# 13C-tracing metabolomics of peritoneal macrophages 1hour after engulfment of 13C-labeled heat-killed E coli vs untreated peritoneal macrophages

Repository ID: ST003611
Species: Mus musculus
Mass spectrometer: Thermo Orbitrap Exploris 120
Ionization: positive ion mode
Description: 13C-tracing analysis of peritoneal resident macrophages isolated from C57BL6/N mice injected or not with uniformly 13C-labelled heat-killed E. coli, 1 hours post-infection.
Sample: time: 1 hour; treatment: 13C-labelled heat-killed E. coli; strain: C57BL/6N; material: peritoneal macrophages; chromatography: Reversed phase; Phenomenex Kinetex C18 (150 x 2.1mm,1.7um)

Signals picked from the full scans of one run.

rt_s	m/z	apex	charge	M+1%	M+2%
125	225.149	1.6e5	-	-	-
125	323.183	1.1e5	-	-	-
125	484.385	1.1e5	-	-	-
125	383.243	8.2e4	-	-	-
125	169.159	8.1e4	-	-	-
125	333.204	7.6e4	-	-	-
125	690.546	7.5e4	-	-	-
125	779.578	7.1e4	-	-	-
125	425.386	7.1e4	-	-	-
125	81.507	6.3e4	-	-	-
125	113.071	8.8e5	-	-	-
125	718.575	4.4e5	-	-	-
125	429.399	4.0e5	-	-	-
125	450.358	3.1e5	1	30	-
125	341.353	2.2e5	-	-	-
125	255.232	2.1e5	-	-	-
125	427.392	2.1e5	-	-	-
125	423.236	2.0e5	-	-	-
125	239.161	1.7e5	-	-	-
125	418.280	1.4e5	-	-	-
125	242.284	1.3e5	-	-	-
125	428.396	1.2e5	-	-	-
125	440.358	9.1e4	-	-	-
125	258.338	9.0e4	-	-	-
125	558.422	8.6e4	-	-	-
125	838.631	8.1e4	-	-	-
125	524.275	6.8e4	-	-	-
125	357.262	6.7e4	-	-	-
125	384.325	6.3e4	-	-	-
125	729.562	6.2e4	-	-	-
126	746.606	1.3e6	-	-	-
126	768.590	1.2e6	1	51	-
126	794.606	1.1e6	-	-	-
126	311.185	6.0e5	1	19	-
126	766.575	4.0e5	1	61	-
126	84.622	2.7e5	-	-	-
126	331.002	2.4e5	-	-	-
126	700.490	2.1e5	1	43	-
126	680.513	1.8e5	-	-	-
126	333.167	1.5e5	-	-	-
126	81.619	1.5e5	-	-	-
126	771.608	1.3e5	-	-	-
126	225.196	1.2e5	-	-	-
126	299.183	1.2e5	-	-	-
126	247.227	1.1e5	-	-	-
126	273.242	8.6e4	-	-	-
126	84.286	8.0e4	-	-	-
126	335.306	8.0e4	-	-	-
126	239.201	7.9e4	-	-	-
126	563.377	6.9e4	-	-	-
126	329.005	7.0e5	-	-	-
126	327.008	6.8e5	-	-	-
126	616.177	5.6e5	1	42	-
126	199.180	1.7e5	-	-	-
126	742.538	1.6e5	-	-	-
126	748.581	1.3e5	-	-	-
126	530.390	1.1e5	-	-	-
126	235.132	1.0e5	-	-	-
126	403.139	8.9e4	-	-	-
126	760.540	7.7e4	-	-	-
126	416.396	1.0e6	-	-	-
126	754.537	6.6e5	-	-	-
126	209.154	5.5e5	-	-	-
126	792.591	5.3e5	-	-	-
126	480.309	4.8e5	-	-	-
126	414.389	4.8e5	1	39	-
126	815.701	2.4e5	1	54	-
126	813.621	1.9e5	-	-	-
126	444.369	1.7e5	-	-	-
126	816.590	1.5e5	1	48	-
126	99.014	1.5e5	-	-	-
126	800.617	1.4e5	1	36	-
126	728.559	1.3e5	-	-	-
126	486.364	1.3e5	-	-	-
126	73.065	1.1e5	-	-	-
126	267.196	7.5e4	-	-	-
126	887.564	6.0e4	-	-	-
126	787.668	2.0e5	-	-	-
126	412.382	1.7e5	-	-	-
126	775.605	1.5e5	-	-	-
126	776.639	1.1e5	-	-	-
126	385.346	1.0e5	-	-	-
126	745.558	8.5e4	-	-	-
127	759.574	8.8e5	-	-	-
127	772.622	3.8e5	-	-	-
127	744.590	3.4e5	-	-	-
127	151.112	1.8e5	-	-	-
127	721.595	1.4e5	-	-	-
127	774.632	1.3e5	-	-	-
127	538.520	8.1e4	-	-	-
127	731.579	7.1e4	-	-	-
127	795.610	6.0e5	-	-	-
127	235.133	5.8e5	-	-	-
127	177.127	2.9e5	-	-	-
127	255.582	2.9e5	-	-	-
127	397.201	2.4e5	-	-	-
127	551.857	2.3e5	-	-	-
127	271.188	2.1e5	-	-	-
127	177.055	1.9e5	-	-	-
127	812.672	1.8e5	-	-	-
127	119.086	1.6e5	-	-	-
127	571.393	1.5e5	-	-	-
127	483.249	1.3e5	-	-	-
127	573.870	1.2e5	2	90	-
127	442.337	1.0e5	-	-	-
127	528.411	9.1e4	-	-	-
127	529.312	7.6e4	-	-	-
127	758.606	7.0e4	-	-	-
127	453.168	9.3e5	1	25	7
127	851.398	7.3e5	1	50	16
127	846.443	5.3e5	1	51	-
127	281.138	5.2e5	1	16	-
127	549.380	2.5e5	2	66	-
127	370.367	2.3e5	-	-	-
127	867.372	2.0e5	-	-	-
127	719.579	2.0e5	-	-	-
127	135.081	1.9e5	-	-	-
127	295.118	1.9e5	-	-	-
127	299.149	1.4e5	-	-	-
127	235.069	1.3e5	-	-	-
127	255.196	1.1e5	-	-	-
127	855.573	1.0e5	-	-	-
127	529.844	4.4e5	2	60	-
127	527.367	3.7e5	2	58	-
127	172.170	3.0e5	-	-	-
127	499.280	2.2e5	-	-	-
127	532.322	1.8e5	-	-	-
127	820.623	1.8e5	-	-	-
127	478.322	1.7e5	-	-	-
127	545.286	1.7e5	-	-	-
127	772.526	1.3e5	1	73	-
127	279.232	1.3e5	-	-	-
127	517.291	9.8e4	-	-	-
127	445.314	8.8e4	-	-	-
127	778.538	8.1e4	-	-	-
127	622.408	7.5e4	-	-	-
128	371.327	1.3e6	1	21	-
128	507.831	6.9e5	2	57	-
128	505.353	5.3e5	2	73	-
128	428.374	4.8e5	1	28	-
128	836.616	1.8e5	-	-	-
128	372.347	1.8e5	-	-	-
128	501.296	1.4e5	-	-	-
128	819.610	1.3e5	-	-	-
128	385.274	1.2e5	-	-	-
128	692.559	1.2e5	-	-	-
128	393.309	1.1e5	-	-	-
128	478.293	9.3e4	-	-	-
128	165.113	8.9e4	-	-	-
128	489.340	7.5e4	-	-	-
128	483.340	7.6e5	2	66	-
128	87.092	3.7e5	-	-	-
128	488.295	3.1e5	2	49	-
128	510.309	2.2e5	2	73	-
128	773.626	2.1e5	-	-	-
128	219.138	1.6e5	-	-	-
128	217.122	1.3e5	-	-	-
128	155.129	1.1e5	-	-	-
128	185.154	1.1e5	-	-	-
128	99.092	9.9e4	-	-	-
128	341.251	9.4e4	-	-	-
128	167.129	9.1e4	-	-	-
128	463.805	1.3e6	2	50	-
128	485.818	1.1e6	2	53	-
128	201.185	5.4e5	-	-	-
128	466.283	5.0e5	2	56	-
128	834.602	4.2e5	-	-	-
128	111.092	3.3e5	-	-	-
128	773.590	3.0e5	-	-	-
128	297.242	2.7e5	1	34	-
128	452.374	2.2e5	-	-	-
128	183.174	1.7e5	-	-	-
128	904.621	1.5e5	1	64	-
128	401.287	6.4e4	-	-	-
128	461.327	1.0e6	2	43	-
128	373.295	9.3e5	1	23	-
128	444.269	5.7e5	2	45	-
128	705.589	2.8e5	1	66	-
128	763.597	2.5e5	-	-	-
128	805.557	2.2e5	-	-	-
128	797.626	1.5e5	-	-	-
128	206.190	1.1e5	-	-	-
128	201.127	1.1e5	-	-	-
128	742.574	1.0e5	-	-	-
128	251.164	8.6e4	-	-	-
128	89.008	6.1e4	-	-	-
129	439.314	1.0e6	2	46	-
129	417.301	7.5e5	2	35	-
129	391.305	7.5e5	1	20	-
129	860.594	4.3e5	1	45	-
129	355.284	3.9e5	-	-	-
129	865.550	2.3e5	-	-	-
129	343.267	1.9e5	-	-	-
129	408.332	1.6e5	-	-	-
129	165.164	1.0e5	-	-	-
129	837.620	9.3e4	-	-	-
129	552.402	8.9e4	-	-	-
129	798.600	8.4e4	-	-	-
129	87.064	5.9e4	-	-	-
129	705.526	1.1e6	-	-	-
